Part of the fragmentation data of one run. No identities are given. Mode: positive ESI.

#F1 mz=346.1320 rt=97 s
       质荷比       相对强度
=====================
   225.114       1000
   195.101        490
   181.087        401
   243.169        218
   180.084        176
   182.094        151
   149.059        144
   125.055        141
   226.126        131
   311.069        125
   131.085        115
   278.935        115
   304.071        115
   196.089        109

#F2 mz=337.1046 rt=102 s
       质荷比       相对强度
=====================
   337.107       1000
   203.180         85
   295.922         74
   294.921         61
   314.924         59
   315.073         57
   184.061         56
   326.652         56
    86.096         49
   312.927         47
   149.060         46
    81.032         43
   141.093         43
   186.075         43

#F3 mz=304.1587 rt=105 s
       质荷比       相对强度
=====================
   177.055       1000
   145.029        254
   114.103         71
   290.150         45
   248.129         41
   149.061         38
   117.033         36
   115.085         30
   131.129         28
   157.109         25
   127.037         21

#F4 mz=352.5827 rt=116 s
       质荷比       相对强度
=====================
   332.066       1000
   290.056        424
   245.039        178
   281.063        150
   251.031        115
   341.072        115
   299.895        108
   191.010        105
   229.084        105
   246.044        105
   205.100        102
   249.037        102
   264.065        102
   287.055        102

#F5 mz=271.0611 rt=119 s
       质荷比       相对强度
=====================
   271.063       1000
   120.078        716
   166.089        322
   238.080        322
   146.061        317
   206.077        275
   220.067        268
   252.087        219
   188.068        208
   207.090        205
   202.056        193
   172.079        175
   256.137        172
   240.054        145

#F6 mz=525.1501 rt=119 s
       质荷比       相对强度
=====================
   274.069       1000
   209.079        370
   219.063        207
   230.079        153
   206.080        134
   385.129        134
   180.076        122
   167.071        121
   177.057        110
   137.061        109
   249.085         92
   355.127         91
   373.122         88
   207.065         85

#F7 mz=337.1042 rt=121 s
       质荷比       相对强度
=====================
   337.105       1000
   195.108        224
   272.062        180
   196.107        128
   260.096        123
   312.932        106
   115.037         99
   111.081         88
   325.124         75
   131.087         64
   145.055         62
   210.072         62
   283.068         59
   281.096         57

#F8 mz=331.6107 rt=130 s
       质荷比       相对强度
=====================
   320.103       1000
   329.108        481
   167.071        131
   158.997         83
   149.061         75
   311.103         75
   133.027         72
   249.115         68
   311.071         54
   320.006         53
   170.996         52
   209.048         50
   195.051         49
   189.093         47

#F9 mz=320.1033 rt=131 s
       质荷比       相对强度
=====================
   320.102       1000
   281.073        406
   116.988        221
   219.100        212
   233.082        212
   229.089        203
   286.071        203
   318.183        185
   181.006        180
   269.012        167
   249.110        162
   297.059        158
   299.067        158
   271.917        140

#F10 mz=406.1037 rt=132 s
       质荷比       相对强度
=====================
   406.103       1000
   252.044        304
   385.025        224
   246.073        187
   129.050        182
   395.069        182
   326.059        178
   377.059        178
   139.014        173
   159.083        168
   285.151        164
   296.106        164
   175.078        159
   228.244        159

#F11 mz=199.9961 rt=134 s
       质荷比       相对强度
=====================
   199.995       1000
   158.971        308
   125.002        218
   194.997        204
   176.976        194
   176.002        185
   175.968        152
   140.046        137
   194.057        133
   157.053        128
   128.061        123
   155.981        118
   173.096        104
   185.047        100

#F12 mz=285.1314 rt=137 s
       质荷比       相对强度
=====================
   285.131       1000
   172.038        129
   151.073         88
   272.072         88
   219.065         79
    87.954         76
   135.043         72
   243.057         72
   262.953         72
   149.093         66
   214.048         66
   244.939         66
   215.062         63
   223.026         63

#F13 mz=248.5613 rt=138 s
       质荷比       相对强度
=====================
   151.039       1000
   203.022        398
   237.054        291
   246.059        270
   143.001        124
   158.997        112
   221.037         93
   185.012         84
   161.011         71
   227.031         69
   236.065         55
   108.021         53
   151.004         52
   152.052         50

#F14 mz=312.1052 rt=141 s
       质荷比       相对强度
=====================
   312.104       1000
   167.070        369
   240.087        369
   282.101        159
   227.023        142
   158.997        116
    98.976        112
   127.040        109
   175.039        109
   231.077        109
   283.053        107
   300.090         99
   157.072         94
   303.095         94

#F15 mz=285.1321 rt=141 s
       质荷比       相对强度
=====================
   285.132       1000
   261.063        118
   228.986         95
   261.912         77
   207.018         69
   177.009         67
   226.044         67
   113.059         64
   147.114         64
   252.989         64
   262.938         62
   161.032         59
   199.066         59
   243.100         59

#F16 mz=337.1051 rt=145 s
       质荷比       相对强度
=====================
   337.105       1000
   287.051        114
   254.792         69
   294.918         67
   129.055         63
   116.067         61
   150.065         61
   159.064         61
   289.061         61
   242.080         59
   182.084         57
   194.030         57
   300.087         57
   245.111         53

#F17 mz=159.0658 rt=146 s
       质荷比       相对强度
=====================
   159.067       1000
   125.000         96
   153.002         84
   114.973         80
   147.034         70
   157.020         63
   140.071         57
   134.988         53
   116.988         49
   146.064         41
   106.996         37
   113.963         37
    97.005         31

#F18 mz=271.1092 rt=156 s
       质荷比       相对强度
=====================
   269.109       1000
   260.099        483
   209.080        391
   237.099        391
   245.117        391
   223.046        379
   136.063        368
   121.068        345
   228.087        345
   220.022        333
   224.900        322
   243.078        299
   162.061        287
   173.129        276

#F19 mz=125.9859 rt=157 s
       质荷比       相对强度
=====================
    84.959       1000
    79.048        115
   104.977         89
   102.972         86
    84.934         82
    99.043         82

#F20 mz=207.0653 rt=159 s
       质荷比       相对强度
=====================
   207.063       1000
   175.038        583
   147.043        397
   121.101        225
   121.027        221
   184.975        216
   157.044        172
   149.061        162
   204.051        137
   189.955        132
   109.065        123
   143.984        123
   156.972        118
   161.130        118

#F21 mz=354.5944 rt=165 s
       质荷比       相对强度
=====================
   343.088       1000
   303.084        950
   334.081        674
   325.074        602
   153.019        418
   137.062        264
   175.039        264
   177.054        226
   344.084        226
   154.018        184
   237.024        180
   218.815        157
   286.044        153
   217.048        138

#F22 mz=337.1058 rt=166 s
       质荷比       相对强度
=====================
   337.106       1000
   303.089        263
   177.054        130
   212.049         98
   290.061         93
    81.033         90
   294.087         90
   291.085         82
   284.052         77
   179.065         74
   209.080         74
   314.092         69
   333.088         66
   203.037         64

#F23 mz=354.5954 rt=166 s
       质荷比       相对强度
=====================
   325.076       1000
   334.080        975
   343.085        897
   303.094        444
   153.021        294
   237.028        209
    85.029        184
   219.026        184
   305.090        172
   336.078        172
   259.047        156
   262.062        150
   177.060        144
   282.110        131

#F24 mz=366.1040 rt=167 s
       质荷比       相对强度
=====================
   343.086       1000
   325.078        717
   334.082        535
   303.087        533
   153.019        332
   177.054        275
   207.064        253
   175.040        132
   237.029        125
   203.024        113
   304.092        102
   351.108        100
   219.018         94
   359.041         77

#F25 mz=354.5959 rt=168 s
       质荷比       相对强度
=====================
   343.086       1000
   325.076        905
   334.085        834
   153.021        626
   177.053        490
   344.093        311
   303.089        261
   143.002        257
   326.125        241
   201.008        237
   145.031        170
   221.037        166
   305.081        158
   201.054        149

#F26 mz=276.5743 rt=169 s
       质荷比       相对强度
=====================
   207.065       1000
   175.041        693
   256.059        664
   222.050        498
   265.065        425
   203.023        372
   161.013        315
   147.045        243
   234.950        240
   221.037        231
   143.003        192
   158.995        158
   179.022        158
   177.006        150

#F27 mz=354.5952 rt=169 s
       质荷比       相对强度
=====================
   343.088       1000
   325.070        269
   303.093        210
   201.060        182
   225.040        178
   159.000        164
   153.021        154
   185.009        150
   129.057        136
    85.027        129
   175.041        119
   338.116        115
   143.073        112
   189.068        112

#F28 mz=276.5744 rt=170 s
       质荷比       相对强度
=====================
   234.952       1000
   207.063        957
   175.039        500
   265.070        375
   252.960        345
   222.053        341
   147.046        336
   203.028        319
   256.061        319
   221.033        228
   119.049        203
   169.082        185
   158.998        181
   233.998        177

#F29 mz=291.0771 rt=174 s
       质荷比       相对强度
=====================
   251.066       1000
   222.031        918
   158.014        832
   204.017        641
   186.010        533
   140.000        364
   234.067        364
   229.081        326
   269.078        315
   221.996        310
   237.102        293
   240.037        293
   233.057        272
   230.094        261

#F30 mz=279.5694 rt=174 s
       质荷比       相对强度
=====================
   204.020       1000
   222.032        976
   140.004        464
   201.057        327
   186.010        292
   233.062        250
   230.936        238
   186.999        196
   193.064        196
   201.926        196
   186.030        190
   264.059        190
   175.043        173
   191.037        167

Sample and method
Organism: Citrus sinensis
Mass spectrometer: maXis 4G
Preparation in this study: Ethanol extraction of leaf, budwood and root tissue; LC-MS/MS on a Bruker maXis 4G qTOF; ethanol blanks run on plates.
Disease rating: 1
Genotype: rootstock Swingle
Extract: ethanol
Material: Budwood
Setting: orchard grove
Strain: Hamlin scion
Dataset: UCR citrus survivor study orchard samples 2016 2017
